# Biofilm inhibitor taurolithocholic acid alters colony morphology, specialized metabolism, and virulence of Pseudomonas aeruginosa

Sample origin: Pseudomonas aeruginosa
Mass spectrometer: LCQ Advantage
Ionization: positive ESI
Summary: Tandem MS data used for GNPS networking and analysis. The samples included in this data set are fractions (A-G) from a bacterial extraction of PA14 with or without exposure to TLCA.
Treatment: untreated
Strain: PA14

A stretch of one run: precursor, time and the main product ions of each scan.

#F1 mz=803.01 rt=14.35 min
413.13   999
784.16   383
598.45   318
773.24   196
412.42   168
689.65   161
469.91   131
386.54   125
728.94   47

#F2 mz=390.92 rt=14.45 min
149.01   999
278.70   659
166.76   472
260.49   149
112.71   44
166.10   26

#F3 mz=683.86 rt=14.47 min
428.73   999
358.52   792
372.32   244
298.55   130
354.81   113
356.89   95
552.97   78
460.56   63
386.19   59
556.81   55
683.70   53
325.05   51
488.92   50
429.36   43
236.89   42
459.40   40
251.04   23
312.50   22

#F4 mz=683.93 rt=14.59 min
428.84   999
358.47   837
655.51   275
354.85   214
636.95   207
225.16   131
372.72   123
365.72   116
298.52   97
599.22   95
665.75   83
324.93   71
310.68   71
295.02   64
664.98   59
284.60   56
442.25   55
296.98   55

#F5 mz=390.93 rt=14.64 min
148.99   999
278.72   570
166.78   434
260.51   149
112.57   45
259.77   24
166.04   23

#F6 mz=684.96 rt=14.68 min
428.82   999
358.47   705
429.88   206
354.87   164
372.62   122
356.02   100
359.47   91
324.97   84
460.82   59
356.67   52
460.16   48
268.92   44
340.92   43
341.94   41
489.14   37
445.05   36
373.74   36
386.27   35

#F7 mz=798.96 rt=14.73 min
453.78   999
739.46   835
611.27   545
779.99   402
713.89   334
704.06   276
574.34   74

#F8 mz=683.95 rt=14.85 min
428.88   999
358.40   983
460.36   168
324.87   138
634.95   87
297.79   85
354.75   83
298.94   53
340.97   51
284.64   48
238.35   42
427.10   42
570.94   42
480.60   40
316.65   39
386.56   38
677.37   35
252.87   33

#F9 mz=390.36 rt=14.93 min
149.02   999
166.73   560
260.43   484
278.66   377
112.61   115
380.26   55
336.55   41
206.44   38
373.24   27

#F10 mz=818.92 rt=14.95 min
741.21   999
783.47   566
662.75   302
732.25   282
381.73   217
379.56   199
801.46   186
800.47   130
797.91   94
786.17   33

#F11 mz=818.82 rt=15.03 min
725.17   999
751.12   811
737.90   531
701.73   305
633.19   280
296.86   266
447.92   188
774.08   171
818.45   107
754.66   102
379.33   84
300.77   68
777.10   46

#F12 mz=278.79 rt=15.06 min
204.73   999
149.02   381
166.72   212
80.77   77
279.03   68
132.72   42
203.39   42
249.62   32
176.89   30
264.33   30
260.05   28
165.63   27

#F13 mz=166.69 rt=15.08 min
148.98   999
119.91   163
152.58   156
134.76   148
106.82   65
149.83   55
122.99   26
150.92   24
74.90   20

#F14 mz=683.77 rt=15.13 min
428.77   999
358.33   512
354.78   162
535.69   137
325.08   122
268.73   107
340.79   84
390.42   80
372.42   71
370.59   59
668.29   51
234.85   49
639.11   47
298.70   43
284.69   37
556.75   35
298.03   29
568.23   28

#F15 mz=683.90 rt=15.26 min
358.54   999
428.83   762
357.75   221
372.38   139
342.31   124
355.10   120
267.04   60
513.16   51
325.03   49
340.83   44
238.67   43
354.12   42
298.72   41
458.95   37
284.52   32
356.09   30
240.76   27
646.05   25

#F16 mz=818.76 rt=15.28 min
818.43   999
688.05   560
518.12   484
755.21   467
369.09   450
783.37   349
425.03   258
813.00   256
772.12   214
716.77   188
703.39   175
765.21   170
499.13   156
732.81   75
735.58   67
753.13   47

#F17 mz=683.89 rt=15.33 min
428.81   999
358.38   737
324.98   173
460.22   167
342.28   117
372.53   81
284.81   77
354.66   76
386.60   69
282.26   52
356.60   36
491.00   28
340.76   24
666.34   24

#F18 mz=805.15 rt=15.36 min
414.05   999
413.00   969
623.96   120
715.18   67
301.07   57
761.12   51
805.40   44
489.43   43
432.26   42
497.06   37
775.57   35
752.08   32
786.15   29
519.24   26

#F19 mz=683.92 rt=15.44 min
428.78   999
358.52   704
284.64   125
372.32   88
354.77   86
460.37   72
325.16   58
356.45   56
341.30   51
298.58   42
444.45   40
268.92   38
282.65   31
342.43   27
266.89   26
431.78   24
294.71   23
456.67   22

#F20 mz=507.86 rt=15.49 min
337.26   999
289.97   603
381.39   567
291.82   520
439.06   296
414.68   248
351.15   201
247.94   190
427.65   189
391.60   134
207.81   125
208.82   108
361.69   90
488.96   87
169.08   85

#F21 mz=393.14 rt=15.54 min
149.01   999
279.81   749
149.99   647
166.71   508
278.70   326
167.77   280
261.26   195
150.92   190
280.88   141
168.48   81
260.13   72
113.68   58
365.56   44
165.55   37
180.68   36
259.09   31
262.24   31
334.45   27

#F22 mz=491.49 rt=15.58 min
378.84   999
266.68   483
411.62   194
369.33   184
298.26   164
395.21   118
361.92   116
410.44   99
284.23   92
222.60   84
285.22   76
446.50   74
352.04   73
280.37   66
461.95   63
349.54   62
365.70   60
340.68   51

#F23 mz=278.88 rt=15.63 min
166.68   999
148.95   467
265.39   320
204.64   300
267.35   189
264.29   159
130.94   87
132.78   66
232.70   56
116.72   53
209.08   39
164.61   30
260.86   29
193.19   25

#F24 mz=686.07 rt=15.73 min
429.83   999
428.85   616
358.56   580
430.86   515
359.53   376
360.53   273
355.95   250
357.05   73
357.92   71
354.83   70
461.25   67
373.65   66
574.08   66
372.57   65
241.70   63
324.98   61
340.83   49
327.06   46

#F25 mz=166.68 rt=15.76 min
148.88   999
119.99   538
152.50   223
120.84   111
134.72   104
74.90   71
133.73   46

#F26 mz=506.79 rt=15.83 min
497.28   999
313.37   864
382.81   772
477.88   564
462.01   548
388.17   516
443.16   501
458.39   319
333.67   317
504.87   294
231.69   279
205.75   227
370.70   219
335.35   187
462.97   176
427.15   172
388.81   170
238.97   159

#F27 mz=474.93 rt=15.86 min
352.35   999
366.42   843
334.59   805
380.35   515
394.38   280
351.30   237
348.68   163
362.92   161
365.19   99
475.04   87
379.61   81
333.60   70
361.70   70
368.05   59
279.43   58
372.90   49
402.01   47
385.26   46

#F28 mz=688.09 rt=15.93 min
431.85   999
430.57   739
360.67   701
432.96   663
608.00   373
362.59   316
301.04   312
359.43   281
428.51   267
327.04   236
376.66   227
238.93   185
357.72   183
492.56   156
389.57   143
287.84   134
354.63   126
606.88   114

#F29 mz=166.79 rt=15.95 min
148.93   999
119.93   639
133.99   285
152.71   78
134.80   77
148.04   63
163.14   55
108.67   55
166.84   39
80.86   36
138.40   34
123.10   28
151.45   23
96.82   22

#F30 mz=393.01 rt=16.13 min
149.02   999
279.70   626
166.77   520
150.05   461
278.72   314
167.77   280
261.52   111
280.79   86
150.91   82
168.86   56
258.91   48
260.66   40
162.88   33
393.41   29
286.77   25
245.05   22

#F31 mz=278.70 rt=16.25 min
162.82   999
204.19   698
243.67   379
236.03   350
166.72   290
148.75   269
221.32   227
261.21   222
250.66   142

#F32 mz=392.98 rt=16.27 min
148.99   999
279.72   830
150.01   563
166.67   364
167.74   328
278.70   195
261.49   137
260.39   65
168.86   45
374.73   42
370.26   27
163.11   26
164.19   26
150.77   22
113.74   21

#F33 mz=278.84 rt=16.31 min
166.81   999
204.75   469
148.87   339
165.58   330
279.05   237
243.22   76
259.89   70
222.67   46
172.90   34
163.11   31
132.90   28

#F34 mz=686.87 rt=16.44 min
430.78   999
360.49   482
358.47   417
429.77   399
359.52   336
428.82   287
356.76   158
342.87   156
431.76   154
373.66   129
462.52   122
357.73   91
341.97   86
325.01   69
354.72   66
461.83   60
326.05   54
284.28   53

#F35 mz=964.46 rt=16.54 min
617.32   999
630.80   689
947.53   520
635.44   513
545.19   458
631.63   403
911.50   394
909.90   392
691.49   379
649.39   322
785.32   316
547.02   307
827.12   286
807.50   274
917.96   214
781.46   206
801.69   205
875.65   201

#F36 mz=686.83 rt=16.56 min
430.86   999
360.59   906
428.89   647
430.08   508
359.44   390
358.64   351
354.96   210
431.79   210
356.66   179
374.59   157
357.72   154
462.62   133
372.70   124
461.19   115
386.43   108
490.90   106
373.77   105
370.18   94

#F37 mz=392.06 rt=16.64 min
149.02   999
278.82   736
166.73   506
260.52   157
279.80   77
278.19   68
259.56   51
112.80   26
180.76   25
150.02   23
166.01   22

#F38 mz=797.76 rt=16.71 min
718.25   999
677.95   574
625.00   395
797.60   112

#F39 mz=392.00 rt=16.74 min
149.01   999
278.68   700
166.74   569
260.45   189
279.78   41
150.00   39

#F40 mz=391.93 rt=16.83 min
148.96   999
278.68   722
166.72   481
260.35   186
112.47   48
180.72   42
277.42   37
162.97   35

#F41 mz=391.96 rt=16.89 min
149.01   999
278.73   793
166.71   678
260.10   133
260.75   97
279.75   47
112.58   26
149.95   24

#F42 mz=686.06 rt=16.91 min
428.79   999
429.83   966
358.46   928
430.84   802
359.57   523
360.47   411
356.05   180
373.50   151
355.07   100
573.33   95
461.40   91
372.52   91
446.84   83
298.73   75
314.51   74
374.55   72
284.75   70
356.80   69

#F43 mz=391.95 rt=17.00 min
149.00   999
278.70   769
166.76   541
260.10   114
260.71   63
112.59   34
279.70   28
148.32   25
162.86   23

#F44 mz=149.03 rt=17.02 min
116.67   999
134.56   211
148.78   93
133.91   73
131.06   71
129.73   33

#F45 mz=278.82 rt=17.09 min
166.77   999
148.94   475
204.76   318
236.44   194
250.68   160
151.92   62

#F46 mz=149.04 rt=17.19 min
116.59   999
134.41   320
129.88   236
92.67   43

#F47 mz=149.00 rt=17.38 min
116.63   999
134.59   444
130.01   138
102.06   91
84.89   90
130.77   40
115.36   23

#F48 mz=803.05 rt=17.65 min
447.62   999
718.17   639
793.92   321
709.10   292
787.03   277
607.86   241
775.87   177
412.93   160
609.35   139
781.75   49

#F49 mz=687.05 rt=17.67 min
430.88   999
429.81   738
359.86   699
360.62   662
356.97   551
358.42   542
373.70   541
431.83   433
428.80   421
342.98   248
460.41   150
375.58   126
389.42   122
490.50   113
328.04   110
355.93   107
374.68   106
361.40   100

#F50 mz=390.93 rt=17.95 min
149.01   999
278.74   687
166.71   560
260.49   125
112.46   42
180.77   29
162.93   28

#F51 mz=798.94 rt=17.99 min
553.71   999
654.62   952
799.28   767
685.19   620
777.96   454
777.17   386
425.74   295
511.83   140

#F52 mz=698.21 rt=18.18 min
546.36   999
627.51   994
368.24   984
240.70   834
626.40   806
652.41   688
528.13   410
277.05   352
581.45   340
517.37   331
331.06   312
295.00   255
290.96   249
645.36   200
359.79   190
624.48   188
523.90   166
369.10   110

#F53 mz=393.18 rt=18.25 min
148.98   999
149.99   726
166.76   495
279.81   492
167.77   289
280.81   286
278.75   275
151.01   175
261.59   173
260.49   127
168.83   70
162.98   47
262.62   32
273.80   31
254.24   31
259.66   30
181.29   27
302.79   27

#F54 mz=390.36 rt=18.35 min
149.08   999
278.72   835
232.71   484
166.54   478
260.04   456
293.36   186
163.02   166
345.59   150
329.86   60
212.60   33

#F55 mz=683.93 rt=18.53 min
428.78   999
358.44   707
372.64   124
354.82   93
356.52   65
342.34   53
298.57   49
340.86   43
324.88   38
238.65   30
444.96   29
224.71   28
460.58   27
612.71   26
535.49   25
488.77   23
654.93   22

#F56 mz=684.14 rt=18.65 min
428.84   999
358.51   839
354.90   207
372.44   176
460.43   69
298.32   66
268.80   45
386.61   41
284.75   40
325.29   40
446.32   38
488.47   36
342.76   27
403.91   27
356.57   26
238.70   26
340.30   24
269.86   21

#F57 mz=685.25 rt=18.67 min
429.77   999
358.48   739
428.81   391
359.53   379
372.45   214
573.09   151
373.69   117
446.62   92
460.72   80
685.31   76
340.94   72
355.97   70
238.70   64
461.55   59
354.95   52
357.56   51
342.52   47
477.76   43

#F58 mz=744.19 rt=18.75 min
518.32   999
354.03   320
378.16   297
686.38   284
715.25   260
698.03   246
630.13   231
281.94   215
561.17   202
542.29   192
700.19   186
744.12   172
476.04   156
613.04   150
474.87   144
401.78   132
415.06   117
567.80   92

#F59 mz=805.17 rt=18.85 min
414.11   999
413.01   949
758.31   118
434.20   111
750.10   61
787.13   59
394.04   56
505.80   51
775.43   41
573.09   35
532.69   31
759.15   29
328.66   23
591.03   23
546.37   22

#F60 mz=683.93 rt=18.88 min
428.83   999
358.46   900
372.49   162
324.96   75
354.67   72
284.71   71
298.55   53
342.29   49
386.44   45
488.22   37
356.65   35
238.76   34
460.01   26
683.58   22
535.14   22
341.04   22
280.80   20

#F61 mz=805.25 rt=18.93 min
413.06   999
414.14   715
759.15   252
329.57   172
475.11   166
506.34   109
805.23   101
600.68   95
492.22   95
484.57   85
411.85   82
479.13   76
803.64   66
630.21   61
669.46   55
614.08   50
591.15   42
301.91   40

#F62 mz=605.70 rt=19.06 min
595.03   999
493.24   646
425.66   319
549.12   318
478.43   311
414.09   142
410.13   114
482.88   112
549.75   110
464.31   109
307.05   104
447.65   100
292.52   88
596.02   84
370.70   80
334.70   75
352.48   72
425.02   72

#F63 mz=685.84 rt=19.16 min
429.87   999
359.46   688
428.83   684
358.31   675
430.80   346
354.89   208
460.50   176
355.99   118
360.53   110
284.71   101
685.52   99
372.53   96
356.93   79
285.44   78
373.61   77
386.72   76
461.41   58
462.54   54

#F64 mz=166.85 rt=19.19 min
148.99   999
119.96   520
152.69   198
134.65   185
148.32   113
82.71   112
151.01   89
106.72   78
163.04   53
110.79   50

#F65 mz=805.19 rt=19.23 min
413.06   999
414.12   735
787.10   112
759.03   73
334.16   61
352.36   49
475.11   47
415.31   36
348.49   35
431.98   31
665.94   23

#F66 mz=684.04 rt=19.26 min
428.81   999
358.42   854
354.80   200
460.50   165
372.18   121
298.56   93
325.19   65
284.84   65
372.79   61
340.86   58
238.73   48
488.70   46
356.51   40
446.25   39
418.60   38
342.41   36
330.50   34
208.61   34

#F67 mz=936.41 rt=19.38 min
627.33   999
589.23   760
313.04   695
900.89   664
883.65   600
543.23   592
645.25   582
607.21   496
735.29   425
517.31   424
865.27   355
680.15   352
505.20   303
333.29   299
783.23   299
681.38   280
609.49   275
351.14   274

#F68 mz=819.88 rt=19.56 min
700.06   999
761.12   636
564.25   466
732.34   392
791.55   338
400.44   267
707.25   250
274.42   223
706.32   206
479.26   154
787.10   125
741.85   120
480.04   114
428.81   101
600.26   93
355.07   75
443.72   30

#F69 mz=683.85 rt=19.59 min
428.80   999
358.58   717
372.38   155
340.78   131
354.87   131
460.13   111
325.00   100
298.74   84
284.76   67
342.26   56
386.14   55
386.77   51
582.15   51
666.39   50
461.59   44
571.21   41
356.54   40
488.72   39

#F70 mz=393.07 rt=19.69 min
149.03   999
166.77   765
279.75   652
150.03   501
278.65   276
167.76   248
280.77   136
261.78   91
259.98   87
260.87   73
151.08   38
168.70   33
163.14   25
257.84   24
164.05   22

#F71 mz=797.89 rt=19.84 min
667.88   999
754.04   218
779.11   177
445.45   153
616.05   96
689.42   95
605.91   86
671.31   47

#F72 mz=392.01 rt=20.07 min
148.98   999
278.78   600
166.77   536
260.48   185
149.87   44
180.72   29
162.89   29
278.04   27
259.78   26
279.76   26
112.47   25

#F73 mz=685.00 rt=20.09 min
428.74   999
358.57   404
372.55   309
429.80   224
354.79   191
359.46   128
357.92   122
343.03   111
340.74   92
357.24   88
373.74   85
460.29   76
268.82   70
325.08   69
298.56   68
489.60   65
294.90   54
380.78   49

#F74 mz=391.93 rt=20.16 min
148.98   999
278.70   717
166.74   643
260.48   136
149.88   46
112.41   46
162.95   35
180.82   32
259.66   24
120.93   21
